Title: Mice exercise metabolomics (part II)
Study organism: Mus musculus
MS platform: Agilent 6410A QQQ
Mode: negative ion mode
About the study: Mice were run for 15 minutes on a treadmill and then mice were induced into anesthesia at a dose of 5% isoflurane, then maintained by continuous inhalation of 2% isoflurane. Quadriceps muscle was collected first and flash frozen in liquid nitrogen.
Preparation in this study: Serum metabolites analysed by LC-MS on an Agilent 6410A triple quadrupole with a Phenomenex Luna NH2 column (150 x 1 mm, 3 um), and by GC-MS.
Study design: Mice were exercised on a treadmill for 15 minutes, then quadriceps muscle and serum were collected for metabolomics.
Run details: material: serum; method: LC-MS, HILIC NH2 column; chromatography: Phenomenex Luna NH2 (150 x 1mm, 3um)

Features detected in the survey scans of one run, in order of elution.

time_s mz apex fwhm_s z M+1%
1644 515.289 8.8e2 13 - -
1644 341.036 8.5e2 15 - -
1644 806.990 7.9e2 70 - -
1644 330.091 6.4e2 5 - -
1645 268.907 9.1e2 45 - -
1645 230.989 8.9e2 9 - -
1645 449.291 8.4e2 17 - -
1645 289.915 8.0e2 7 - -
1646 197.814 1.9e3 31 - -
1646 227.207 1.7e3 21 - -
1646 339.039 1.4e3 25 - -
1646 143.115 1.3e3 32 - -
1646 461.286 9.9e2 8 - -
1646 299.824 8.1e2 10 - -
1646 256.245 7.7e2 15 - -
1647 194.915 1.8e3 10 - -
1647 330.984 1.0e3 20 - -
1647 274.057 9.9e2 21 - -
1647 230.993 8.6e2 17 - -
1647 259.926 8.3e2 42 - -
1647 544.969 7.7e2 28 3 69
1647 694.958 7.7e2 22 - -
1648 325.024 1.7e3 27 - -
1648 290.912 8.9e2 35 - -
1648 211.937 8.8e2 19 - -
1648 345.095 8.5e2 16 - -
1648 195.041 7.9e2 12 - -
1648 663.348 7.1e2 6 - -
1648 129.096 6.7e2 12 - -
1649 171.143 1.4e3 7 - -
1649 337.904 8.9e2 19 - -
1649 327.021 8.8e2 6 - -
1649 268.908 8.4e2 15 - -
1649 299.828 8.3e2 10 - -
1649 160.850 8.2e2 13 - -
1649 488.292 8.0e2 10 - -
1649 394.978 6.4e2 26 - -
1650 332.922 1.1e3 21 - -
1650 334.151 6.8e2 6 - -
1651 195.815 1.7e3 21 - -
1651 433.296 1.1e3 30 - -
1651 313.912 6.4e2 17 - -
1652 272.892 1.1e3 8 - -
1652 263.059 9.0e2 20 - -
1653 208.079 1.4e3 13 - -
1653 177.046 1.0e3 46 - -
1653 199.174 1.0e3 22 - -
1653 335.910 6.7e2 14 - -
1654 157.129 2.0e3 19 - -
1654 214.919 1.8e3 41 - -
1654 115.082 1.3e3 34 - -
1655 310.910 1.6e3 24 - -
1656 297.830 1.2e3 29 - -
1656 174.065 1.1e3 50 - -
1656 396.869 9.5e2 26 - -
1656 444.249 7.4e2 7 - -
1656 195.037 7.3e2 5 - -
1657 287.916 2.0e3 32 - -
1657 156.949 6.6e2 30 - -
1658 268.159 7.1e2 26 - -
1660 274.060 1.0e3 19 - -
1660 257.930 9.4e2 33 - -
1660 311.915 8.6e2 37 - -
1660 885.548 7.4e2 35 - -
1660 186.977 7.0e2 15 - -
1660 337.900 6.4e2 7 - -
1661 196.908 1.2e3 50 - -
1661 59.018 1.0e3 35 - -
1661 335.906 8.6e2 11 - -
1662 503.277 1.1e3 35 - -
1662 330.979 1.1e3 32 - -
1662 329.096 7.1e2 22 - -
1663 364.894 2.1e3 60 - -
1663 257.822 1.1e3 12 - -
1663 263.057 9.5e2 12 - -
1663 293.182 7.5e2 32 - -
1663 198.959 6.7e2 22 - -
1663 276.935 6.4e2 14 - -
1664 136.943 2.2e3 12 - -
1664 255.829 1.3e3 7 - -
1664 199.178 1.1e3 12 - -
1664 195.040 7.2e2 7 - -
1664 291.107 7.2e2 14 - -
1665 197.811 1.6e3 24 - -
1665 489.278 1.0e3 14 - -
1665 209.071 9.5e2 21 - -
1665 257.931 8.9e2 9 - -
1665 211.935 8.8e2 15 - -
1665 327.019 8.5e2 15 - -
1665 345.093 7.2e2 8 - -
1666 257.928 9.1e2 15 - -
1666 396.866 6.9e2 9 - -
1667 330.922 1.8e3 39 - -
1667 280.987 9.5e2 19 - -
1667 263.060 8.4e2 15 - -
1667 195.909 6.7e2 20 - -
1667 271.091 6.4e2 24 - -
1668 134.899 1.8e3 41 - -
1668 174.960 1.6e3 56 - -
1668 257.825 1.3e3 10 - -
1668 274.054 1.2e3 8 - -
1668 271.162 1.0e3 28 - -
1668 162.843 9.0e2 19 - -
1668 199.808 8.2e2 15 - -
1669 143.112 1.2e3 33 - -
1669 299.825 8.0e2 24 - -
1669 330.085 6.6e2 6 - -
1670 255.826 1.1e3 19 - -
1670 489.286 7.6e2 22 - -
1670 230.994 7.0e2 12 - -
1670 331.112 6.7e2 12 - -
1670 331.925 6.4e2 38 - -
1671 494.968 7.0e2 15 - -
1671 260.924 6.5e2 15 - -
1672 285.102 1.9e3 20 - -
1672 171.142 1.7e3 37 - -
1672 173.962 1.4e3 26 - -
1672 199.173 1.1e3 11 - -
1673 503.284 8.8e2 9 - -
1673 337.905 7.2e2 23 - -
1673 212.934 6.7e2 16 - -
1673 274.887 6.6e2 16 - -
1675 290.908 7.9e2 6 - -
1675 121.034 7.1e2 26 - -
1676 345.097 7.1e2 14 - -
1677 335.906 9.1e2 22 - -
1677 276.937 6.7e2 8 - -
1678 134.902 1.3e3 7 - -
1678 199.812 7.8e2 11 - -
1678 270.940 6.6e2 6 - -
1679 314.911 1.2e3 50 - -
1679 195.821 1.2e3 8 - -
1679 195.042 8.2e2 6 - -
1679 326.035 6.6e2 18 - -
1680 287.921 1.5e3 6 - -
1680 272.889 1.5e3 26 - -
1680 227.209 1.3e3 7 - -
1680 274.055 7.1e2 17 - -
1682 119.036 1.9e3 7 - -
1682 339.043 1.0e3 14 - -
1682 121.042 7.5e2 7 - -
1683 208.075 1.9e3 39 - -
1683 396.869 1.2e3 18 - -
1683 115.080 1.2e3 37 - -
1683 494.974 6.9e2 12 - -
1684 694.960 8.9e2 35 - -
1684 257.932 7.8e2 7 - -
1685 325.022 1.3e3 12 - -
1685 173.960 1.1e3 7 - -
1685 177.047 1.1e3 35 - -
1685 289.914 8.2e2 14 - -
1685 275.109 6.8e2 8 - -
1687 157.127 2.0e3 9 - -
1687 134.898 1.5e3 8 - -
1687 311.911 9.8e2 6 - -
1687 59.018 8.4e2 18 - -
1687 136.899 7.7e2 12 - -
1687 489.277 7.5e2 18 - -
1688 272.889 2.0e3 57 - -
1688 292.893 1.7e3 11 - -
1688 287.915 1.5e3 13 - -
1688 227.206 1.1e3 11 - -
1688 268.903 9.1e2 13 - -
1688 160.846 7.6e2 67 - -
1688 350.866 6.8e2 31 - -
1689 261.061 2.2e3 11 - -
1690 176.050 1.9e3 9 - -
1690 136.940 1.7e3 9 - -
1690 257.824 1.1e3 19 - -
1690 211.937 7.6e2 13 - -
1690 694.956 7.0e2 9 - -
1690 234.005 6.6e2 19 - -
1691 327.026 6.7e2 21 - -
1692 325.028 1.4e3 7 - -
1692 332.925 9.0e2 25 - -
1693 366.894 1.1e3 21 - -
1695 335.912 7.3e2 31 - -
1695 174.069 6.9e2 11 - -
1695 515.287 6.9e2 26 - -
1695 241.226 6.4e2 10 - -
1696 208.079 1.8e3 15 - -
1696 136.945 1.6e3 10 - -
1696 263.059 8.1e2 5 - -
1697 255.835 9.7e2 10 - -
1697 230.995 8.3e2 18 - -
1697 396.875 7.4e2 6 - -
1697 268.167 7.1e2 10 - -
1698 280.991 8.8e2 14 - -
1698 330.981 8.7e2 14 - -
1698 274.887 7.3e2 15 - -
1698 259.924 6.9e2 11 - -
1699 325.023 1.5e3 28 - -
1700 212.932 8.1e2 11 - -
1700 162.844 7.5e2 11 - -
1701 292.901 1.4e3 15 - -
1701 310.909 1.2e3 26 - -
1701 430.980 6.8e2 40 - -
1702 157.132 2.2e3 11 - -
1702 199.178 1.3e3 15 - -
1702 257.827 1.2e3 15 - -
1703 297.828 9.6e2 28 - -
1704 287.918 1.7e3 30 - -
1704 196.913 1.1e3 11 - -
1704 257.931 1.0e3 31 - -
1705 171.147 1.7e3 7 - -
1705 235.189 1.6e3 16 - -
1705 143.116 1.4e3 11 - -
1705 332.923 8.7e2 15 - -
1706 193.062 1.5e3 16 - -
1706 396.868 1.1e3 66 - -
1706 311.918 9.0e2 15 - -
1706 155.956 6.6e2 16 - -
1707 156.950 7.2e2 60 - -
1707 356.999 6.5e2 28 - -
1708 177.048 1.1e3 18 - -
1708 199.811 7.6e2 6 - -
1708 121.037 7.2e2 15 - -
1708 352.864 6.7e2 58 - -
1709 195.817 1.2e3 14 - -
1709 366.894 8.9e2 13 - -
1709 311.913 8.7e2 24 - -
1709 274.058 8.5e2 12 - -
1709 444.980 7.9e2 64 - -
1709 337.903 7.0e2 10 - -
1709 195.910 6.6e2 12 - -
1710 136.941 1.8e3 51 - -
1710 330.983 1.3e3 6 - -
1710 255.828 1.2e3 27 - -
1710 256.244 9.5e2 16 - -
1710 259.926 8.1e2 34 - -
1711 134.901 1.8e3 7 - -
1711 196.909 1.2e3 10 - -
1711 345.095 8.3e2 36 - -
1712 195.037 1.1e3 11 - -
1713 330.922 2.0e3 103 1 28
1713 494.971 8.4e2 109 - -
1714 199.172 1.2e3 9 - -
1715 292.896 1.5e3 40 - -
1715 256.240 1.2e3 26 - -
1715 314.909 1.1e3 59 - -
1715 263.057 7.6e2 6 - -
1716 366.889 1.0e3 10 - -
1716 230.991 9.9e2 33 - -
1716 257.928 9.0e2 23 - -
1716 293.183 6.4e2 10 - -
1717 214.919 1.3e3 90 - -
1717 180.997 8.0e2 21 - -
1718 121.034 9.2e2 14 - -
1718 219.846 6.5e2 11 - -
1718 329.095 6.4e2 19 - -
1719 174.959 1.3e3 25 - -
1719 173.963 1.3e3 44 - -
1719 129.095 8.0e2 16 - -
1719 233.048 7.9e2 14 - -
1721 235.185 1.7e3 27 - -
1721 209.069 1.1e3 8 - -
1721 271.162 1.1e3 71 - -
1722 171.142 1.7e3 27 - -
1722 417.078 1.1e3 23 - -
1722 234.006 7.0e2 16 - -
1723 287.916 1.8e3 64 - -
1723 248.048 1.4e3 33 - -
1723 176.898 9.0e2 9 - -
1723 259.921 7.7e2 7 - -
1723 326.029 6.8e2 27 - -
1724 134.899 1.8e3 39 - -
1724 196.905 1.1e3 11 - -
1724 195.036 7.5e2 6 - -
1725 487.284 9.6e2 50 - -
1725 806.989 7.0e2 20 - -
1725 501.268 6.7e2 38 - -
1726 330.981 1.2e3 36 - -
1726 195.909 6.5e2 13 - -
1727 177.045 1.3e3 22 - -
1727 327.021 7.9e2 13 - -
1728 209.938 1.8e3 25 - -
1728 227.206 1.7e3 67 - -
1728 290.911 7.7e2 43 - -
1729 263.057 1.2e3 11 - -
1729 417.073 9.2e2 8 - -
1730 208.076 1.7e3 30 - -
1730 257.823 8.8e2 31 - -
1730 129.096 6.9e2 22 - -
1731 330.088 6.9e2 36 - -
1732 257.828 8.0e2 12 - -
1732 331.926 7.8e2 19 - -
1733 59.017 1.0e3 96 - -
1733 293.183 8.9e2 22 - -
1733 212.938 7.3e2 8 - -
1734 332.922 1.0e3 12 - -
1734 211.935 9.9e2 24 - -
1734 180.995 7.5e2 5 - -
1734 250.982 7.5e2 11 - -
1735 174.063 1.0e3 16 - -
1736 115.080 1.3e3 43 - -
1736 380.978 8.4e2 56 - -
1736 331.919 6.9e2 9 - -
1737 280.993 1.0e3 11 - -
1737 160.849 7.4e2 19 - -
1738 330.926 1.6e3 12 - -
1738 263.062 9.8e2 7 - -
1738 345.097 8.4e2 9 - -
1739 209.941 1.6e3 7 - -
1739 241.225 6.5e2 7 - -
1740 257.932 9.7e2 13 - -
1740 366.892 9.6e2 14 - -
1740 289.913 9.1e2 60 - -
1740 195.038 7.6e2 16 - -
1740 334.150 7.0e2 11 - -
1740 199.812 6.9e2 6 - -
1741 310.906 1.3e3 64 - -
1741 209.071 1.0e3 43 - -
1741 162.848 9.2e2 6 - -
1741 350.863 7.8e2 34 - -
1741 337.901 7.1e2 24 - -
1741 444.977 7.1e2 13 - -
1743 311.915 9.0e2 57 - -
1744 341.039 6.8e2 16 - -
1744 261.130 6.5e2 10 - -
1744 250.987 6.4e2 10 - -
1745 280.988 1.3e3 70 - -
1745 199.807 7.7e2 8 - -
1746 171.142 1.5e3 12 - -
1746 325.025 1.5e3 28 - -
1746 230.988 9.1e2 22 - -
1746 259.924 8.3e2 29 - -
1746 136.895 6.4e2 7 - -
1747 350.863 8.0e2 32 - -
1748 276.940 6.4e2 8 - -
1750 235.185 1.7e3 65 - -
1750 211.934 7.0e2 20 - -
1751 196.911 8.5e2 9 - -
1751 284.274 8.2e2 25 - -
1752 208.077 1.8e3 9 - -
1752 193.058 1.7e3 60 - -
1752 171.145 1.3e3 9 - -
1753 121.032 8.2e2 26 - -
1753 644.961 6.6e2 46 - -
1754 227.204 1.6e3 16 - -
1754 177.049 1.0e3 12 - -
1754 544.970 6.5e2 71 - -
1755 197.810 1.5e3 10 - -
1755 268.907 9.1e2 25 - -
1755 366.891 8.3e2 19 - -
1757 143.111 1.6e3 51 - -
1758 174.959 1.3e3 42 - -
1759 241.220 8.8e2 30 - -
1759 234.006 7.9e2 35 - -
1760 444.978 7.8e2 27 - -
1760 290.911 6.9e2 7 - -
1760 250.047 6.4e2 25 - -
1761 230.993 9.9e2 18 - -
1761 744.956 9.8e2 73 - -
1761 212.934 7.7e2 45 - -
1762 199.175 1.5e3 50 - -
1762 256.239 1.4e3 30 - -
1762 173.964 1.0e3 7 - -
1762 180.998 6.7e2 22 - -
1763 136.941 1.6e3 19 - -
1763 325.026 1.2e3 5 - -
1763 275.110 8.2e2 15 - -
1763 162.845 7.4e2 21 - -
1763 185.160 6.9e2 4 - -
1764 257.822 7.7e2 31 - -
1764 341.034 7.4e2 60 - -
1765 257.928 9.1e2 18 - -
1765 337.901 7.7e2 61 - -
1766 193.057 1.7e3 22 - -
1766 143.113 1.3e3 7 - -
1766 115.082 1.1e3 7 - -
1766 196.908 1.0e3 32 - -
1766 130.996 8.1e2 9 - -
1767 396.870 7.8e2 22 - -
1769 292.896 1.5e3 17 - -
1769 339.038 1.1e3 123 - -
1770 119.033 2.0e3 8 - -
1770 272.887 1.7e3 40 - -
1770 198.959 7.5e2 20 - -
1771 345.093 7.6e2 25 - -
1771 195.910 7.3e2 6 - -
1771 274.887 6.7e2 9 - -
1772 274.057 1.3e3 51 - -
1772 199.810 1.0e3 38 - -
1773 256.242 1.0e3 18 - -
1773 332.919 8.7e2 67 - -
1774 364.897 1.3e3 8 - -
1774 253.022 8.0e2 13 - -
1775 195.039 8.1e2 16 - -
1775 271.087 6.7e2 41 - -
1776 248.046 1.4e3 41 - -
1776 314.909 1.2e3 24 - -
1776 330.979 1.2e3 59 - -
1776 260.923 6.7e2 34 - -
1776 705.994 6.5e2 51 - -
1777 284.272 6.8e2 35 - -
1778 155.950 7.0e2 14 - -
1778 162.842 6.8e2 41 - -
1778 275.113 6.7e2 11 - -
1780 115.080 1.3e3 19 - -
1780 136.898 8.0e2 13 - -
